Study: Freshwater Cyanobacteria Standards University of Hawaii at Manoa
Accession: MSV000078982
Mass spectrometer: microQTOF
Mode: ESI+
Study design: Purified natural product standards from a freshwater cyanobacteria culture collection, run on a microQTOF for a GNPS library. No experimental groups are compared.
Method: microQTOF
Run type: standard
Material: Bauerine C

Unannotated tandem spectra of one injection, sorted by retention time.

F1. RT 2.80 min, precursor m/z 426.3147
mz,intensity
325.2529,1
366.2836,1
367.2665,6
368.2676,2
384.2906,4
385.2969,1
408.3002,1
410.3188,2
424.2997,1
426.3143,100

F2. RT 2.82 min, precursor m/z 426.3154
mz,intensity
201.1323,1
349.2534,1
355.2690,1
366.2828,1
367.2669,5
368.2730,1
384.2926,3
385.2912,2
408.2986,1
409.2829,1
410.3185,1
424.2958,2
426.3142,100

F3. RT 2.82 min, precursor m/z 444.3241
mz,intensity
175.1152,1
217.0574,1
248.1849,1
262.1945,2
288.2155,1
290.1552,1
299.2406,2
323.2426,1
382.3145,2
398.3164,1
406.2919,1
408.3023,2
410.3115,1
416.3210,1
424.3003,2
426.3122,8
427.3130,2
428.1031,2
428.3304,1
441.3037,2
442.3084,21
444.3235,100

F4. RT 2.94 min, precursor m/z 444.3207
mz,intensity
248.1830,3
249.1821,1
250.1995,1
262.1951,1
299.2425,4
300.2419,2
306.2198,1
382.2890,1
398.3154,1
400.3328,1
408.3011,2
409.3056,1
410.3212,2
412.3310,1
416.3269,1
426.3157,13
427.3192,4
428.3239,1
429.2476,1
441.2945,1
442.3093,13
444.3194,100

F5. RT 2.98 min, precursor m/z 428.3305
mz,intensity
210.1629,1
255.1733,1
257.2326,2
267.1860,1
281.1996,1
351.2676,1
367.2606,1
382.3235,1
392.3062,1
394.3270,1
408.2915,1
410.3206,10
411.3242,4
412.3332,8
413.3320,2
426.3134,16
428.3293,100

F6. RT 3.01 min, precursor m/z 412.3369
mz,intensity
231.1764,1
353.2900,1
410.3167,4
412.3367,100

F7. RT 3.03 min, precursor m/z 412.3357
mz,intensity
229.1684,1
245.1923,1
247.1583,1
251.1721,1
285.1890,1
353.2867,1
387.1767,1
388.1729,1
410.0888,1
410.3177,26
412.3352,100

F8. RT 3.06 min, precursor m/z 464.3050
mz,intensity
380.3047,1
408.3132,1
410.3202,2
411.3146,1
416.2809,1
417.2832,1
426.3144,2
427.3159,1
428.2910,2
429.2842,1
430.2808,1
444.2851,4
445.2782,1
446.2913,7
447.2953,2
448.2892,2
460.2634,1
461.2812,3
462.2895,36
464.3041,100

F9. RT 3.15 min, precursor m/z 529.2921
mz,intensity
200.0086,2
217.0560,60
218.0579,7
219.0557,23
220.0579,5
233.0385,2
247.0692,6
249.0656,2
255.0093,4
256.0078,2
302.1525,2
356.7392,2
365.2350,2
375.1633,2
410.3168,5
446.2913,7
495.3170,2
513.3229,2
525.2670,2
526.2636,3
527.2816,79
529.2957,100

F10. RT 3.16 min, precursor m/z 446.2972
mz,intensity
408.3101,1
410.3199,1
444.2838,7
446.2971,100

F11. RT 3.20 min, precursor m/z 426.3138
mz,intensity
364.2736,6
379.3021,14
380.3021,4
394.3244,100
395.3277,33
396.3292,5
408.3027,4
410.3166,4
411.2927,3
426.3135,79

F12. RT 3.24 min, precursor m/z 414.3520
mz,intensity
394.3250,3
395.3248,1
396.3414,12
397.3420,3
398.3410,1
412.3356,24
414.3516,100

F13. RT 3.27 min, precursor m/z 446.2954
mz,intensity
199.1531,1
211.1610,1
227.1885,1
246.1102,1
389.2654,1
392.3074,2
394.3247,12
395.3253,2
408.3033,2
410.3163,7
411.3190,2
412.3263,2
417.5088,1
426.3092,2
428.2865,6
429.2812,2
430.3015,12
431.3006,3
432.3076,1
443.2416,1
444.2908,4
446.2967,100

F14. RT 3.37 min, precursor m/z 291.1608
mz,intensity
159.0460,55
187.1594,70
196.1153,43
212.0759,57
220.9294,25
229.0466,32
232.0664,52
233.1455,41
234.0809,57
234.9849,39
247.0211,84
250.1366,32
253.0057,100
256.9879,61
263.0316,55
266.9852,61
270.9788,41
271.0791,57
271.9765,45
273.2079,50
273.9565,68
289.1306,55

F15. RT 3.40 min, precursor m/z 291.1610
mz,intensity
158.0267,21
190.0834,20
216.1332,10
228.9598,10
233.1051,14
234.1049,19
238.9727,23
239.9393,22
242.1562,14
244.1840,15
245.1012,18
247.0812,11
248.1344,17
249.1013,20
251.0851,17
252.9978,15
256.9777,21
259.9907,17
267.0060,28
276.0071,15
287.9846,16
291.1588,100

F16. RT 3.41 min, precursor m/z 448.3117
mz,intensity
394.3236,1
412.3348,1
430.2980,2
431.3061,1
446.2942,9
448.3116,100

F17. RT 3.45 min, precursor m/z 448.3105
mz,intensity
187.1507,2
200.1529,1
230.2057,1
267.0110,2
277.1765,2
292.9385,2
387.2417,3
388.2477,2
394.3246,4
395.3195,2
410.3145,2
412.3357,28
413.3357,11
419.0080,1
428.2986,2
430.2991,5
431.2979,3
434.3074,1
445.2555,2
446.2951,19
446.7608,2
448.3102,100

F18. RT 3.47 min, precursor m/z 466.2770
mz,intensity
195.0634,9
251.9849,5
269.0091,7
283.1629,7
306.9612,3
322.9624,4
353.9275,6
354.9425,4
363.9388,3
384.9516,4
394.3239,100
395.3266,29
396.3355,6
400.9773,5
426.2836,4
427.2669,4
428.2684,8
430.2996,31
431.3066,12
432.2939,15
464.2651,4
466.2749,73

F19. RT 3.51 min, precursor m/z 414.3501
mz,intensity
187.1562,1
337.2965,1
394.3217,2
396.3424,28
397.3416,10
398.3442,1
411.2944,1
412.3351,3
414.3495,100

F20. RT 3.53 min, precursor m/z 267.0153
mz,intensity
189.0263,4
196.9837,5
198.9836,2
214.0301,3
217.0222,3
222.9873,2
223.9931,2
231.0376,7
232.0440,10
233.9788,3
234.0428,3
249.0018,12
250.0096,2
250.9981,5
251.9899,100
252.9924,12
253.9864,59
254.9909,2
264.9893,3
267.0123,49

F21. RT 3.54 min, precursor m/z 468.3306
mz,intensity
167.0627,2
184.0776,11
189.1267,2
208.9592,2
258.1280,2
268.0069,3
283.1588,3
285.2497,3
322.2757,10
340.9617,2
344.9194,2
346.7094,3
390.2642,2
394.3217,4
401.9995,3
430.2968,7
432.3102,4
450.3319,3
463.2151,2
465.3021,2
466.2745,14
468.3279,100

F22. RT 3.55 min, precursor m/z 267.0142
mz,intensity
189.0262,3
196.9833,3
198.9889,4
217.0211,2
222.9863,2
223.9946,2
224.9827,3
231.0357,5
232.0430,9
233.9806,4
249.0037,10
250.9984,5
251.9900,100
252.9924,10
253.9879,43
254.9914,3
267.0130,46

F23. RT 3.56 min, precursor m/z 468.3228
mz,intensity
199.1523,2
323.2762,2
394.3263,3
430.3015,34
431.3033,7
432.2990,11
433.2951,3
466.2759,100

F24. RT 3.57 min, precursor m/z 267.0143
mz,intensity
189.0250,3
196.9818,4
198.9864,3
214.0319,4
231.0361,9
232.0440,12
233.9821,4
235.9787,2
249.0010,6
250.0078,3
250.9965,4
251.9895,100
252.9936,11
253.9877,39
254.9905,3
267.0115,34

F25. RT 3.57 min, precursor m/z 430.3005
mz,intensity
239.0614,1
241.1950,1
267.2144,1
348.9920,1
359.1883,1
394.3221,2
395.3364,1
396.3330,1
414.3497,1
428.3312,1
430.3004,100

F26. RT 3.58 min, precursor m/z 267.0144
mz,intensity
189.0251,4
196.9854,4
198.9872,3
214.0326,3
217.0190,3
222.9861,3
224.9801,4
231.0336,5
232.0432,12
233.9804,4
234.0437,2
249.0040,9
251.0006,4
251.9897,100
252.9934,8
253.9878,48
254.9895,4
267.0127,31

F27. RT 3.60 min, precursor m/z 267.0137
mz,intensity
189.0250,7
196.9842,5
213.0274,3
214.0323,3
217.0215,3
224.9819,4
231.0424,5
232.0424,10
233.0408,2
233.9778,5
249.0025,8
250.9990,7
251.9904,100
252.9920,7
253.9865,55
254.9908,3
267.0114,41

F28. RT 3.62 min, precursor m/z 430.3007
mz,intensity
229.1996,2
347.1784,3
394.3233,2
396.3399,100
397.3410,19
428.3671,46
430.3009,82

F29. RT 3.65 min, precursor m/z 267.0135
mz,intensity
189.0258,3
196.9869,4
204.0457,2
214.0298,6
217.0210,2
222.9870,2
224.9791,3
225.9876,3
231.0343,4
232.0413,10
233.9802,4
248.9998,7
250.9974,3
251.9895,100
252.9925,13
253.9867,44
254.9917,4
267.0125,30

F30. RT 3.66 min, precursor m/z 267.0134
mz,intensity
189.0268,4
196.9798,3
214.0315,4
217.0204,2
224.9842,3
231.0348,6
232.0430,9
233.0425,4
233.9794,6
234.0351,4
235.9767,3
239.0220,2
249.0016,9
250.9981,4
251.9895,100
252.9926,13
253.9883,43
254.9923,4
264.9989,2
267.0115,37
